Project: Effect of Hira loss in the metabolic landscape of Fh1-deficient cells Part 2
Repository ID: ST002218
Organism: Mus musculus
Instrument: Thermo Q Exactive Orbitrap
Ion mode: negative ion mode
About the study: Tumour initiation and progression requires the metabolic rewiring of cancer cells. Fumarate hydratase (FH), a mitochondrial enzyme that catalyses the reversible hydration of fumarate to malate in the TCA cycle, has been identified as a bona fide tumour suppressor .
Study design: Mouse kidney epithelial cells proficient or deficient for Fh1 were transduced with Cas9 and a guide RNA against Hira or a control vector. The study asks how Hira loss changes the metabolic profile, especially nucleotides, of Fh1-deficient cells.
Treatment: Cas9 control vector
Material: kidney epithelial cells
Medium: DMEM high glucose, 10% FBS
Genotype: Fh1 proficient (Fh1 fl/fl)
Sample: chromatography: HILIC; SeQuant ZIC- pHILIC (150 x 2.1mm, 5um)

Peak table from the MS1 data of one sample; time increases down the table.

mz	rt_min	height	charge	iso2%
147.963	17.92	1.4e5	-	-
74.962	17.92	1.4e5	-	-
469.851	17.92	1.2e5	-	-
142.982	17.92	9.9e4	-	-
643.798	17.94	1.1e6	-	-
99.006	17.94	1.1e6	-	-
84.991	17.94	8.7e5	-	-
257.922	17.94	6.2e5	-	-
769.771	17.94	5.8e5	-	-
363.887	17.94	5.3e5	-	-
860.048	17.94	5.1e5	-	-
655.291	17.94	4.9e5	-	-
873.379	17.94	4.6e5	-	-
128.981	17.94	4.4e5	-	-
85.986	17.94	4.4e5	-	-
772.246	17.94	4.4e5	-	-
286.891	17.94	4.3e5	-	-
211.953	17.94	4.2e5	-	-
895.368	17.94	4.1e5	-	-
855.727	17.94	3.9e5	-	-
146.980	17.94	3.9e5	-	-
758.783	17.94	3.8e5	-	-
354.926	17.94	3.6e5	-	-
399.885	17.94	3.2e5	-	-
789.781	17.94	3.2e5	-	-
199.955	17.94	2.9e5	-	-
652.816	17.94	2.3e5	-	-
228.836	17.94	1.7e5	-	-
91.639	17.94	1.6e5	-	-
480.853	17.94	1.5e5	-	-
162.935	17.94	1.4e5	-	-
468.856	17.96	1.1e6	-	-
568.833	17.96	1.0e6	-	-
739.261	17.96	6.1e5	-	-
355.902	17.96	5.7e5	-	-
100.989	17.96	5.1e5	-	-
838.058	17.96	4.9e5	-	-
99.043	17.96	4.9e5	-	-
228.968	17.96	4.4e5	-	-
633.796	17.96	4.4e5	-	-
162.970	17.96	4.2e5	-	-
610.825	17.96	4.0e5	-	-
473.860	17.96	3.6e5	-	-
694.805	17.96	3.2e5	-	-
334.923	17.96	3.1e5	-	-
420.865	17.96	3.1e5	-	-
100.996	17.96	2.9e5	-	-
390.380	17.96	2.9e5	-	-
270.979	17.96	1.3e5	-	-
188.966	17.96	1.2e5	-	-
100.974	17.96	1.1e5	-	-
91.996	17.96	1.0e5	-	-
227.948	17.96	9.1e4	-	-
84.009	17.99	8.0e5	-	-
271.946	17.99	2.2e5	-	-
124.983	17.99	1.2e5	-	-
100.958	17.99	1.1e5	-	-
462.869	18.01	8.2e5	-	-
162.982	18.01	3.6e5	-	-
185.976	18.01	2.5e5	-	-
162.902	18.01	2.4e5	-	-
81.015	18.01	2.3e5	-	-
143.033	18.01	1.3e5	-	-
182.923	18.01	1.1e5	-	-
162.986	18.03	2.2e5	-	-
208.954	18.03	1.9e5	-	-
673.767	18.05	4.5e5	-	-
640.780	18.05	3.9e5	-	-
100.041	18.05	2.5e5	-	-
370.874	18.05	1.8e5	-	-
693.763	18.05	1.7e5	-	-
734.736	18.07	8.0e5	-	-
89.025	18.07	7.9e5	-	-
620.785	18.07	5.4e5	-	-
567.802	18.07	5.4e5	-	-
668.764	18.07	4.9e5	-	-
606.789	18.07	3.6e5	-	-
91.040	18.07	3.1e5	-	-
630.771	18.07	1.6e5	-	-
394.860	18.09	8.5e5	-	-
383.857	18.09	7.4e5	-	-
363.861	18.09	7.0e5	-	-
328.888	18.09	5.5e5	-	-
359.871	18.09	5.3e5	-	-
856.676	18.09	4.7e5	-	-
326.909	18.09	4.2e5	-	-
302.891	18.09	3.6e5	-	-
432.873	18.09	3.2e5	-	-
312.894	18.09	2.5e5	-	-
378.866	18.09	2.3e5	-	-
376.371	18.09	1.9e5	-	-
100.997	18.09	9.8e4	-	-
644.745	18.11	1.1e6	-	-
578.774	18.11	8.7e5	-	-
372.878	18.11	7.2e5	-	-
284.899	18.11	7.1e5	-	-
424.830	18.11	6.5e5	-	-
286.917	18.11	5.6e5	-	-
293.899	18.11	5.2e5	-	-
272.901	18.11	4.7e5	-	-
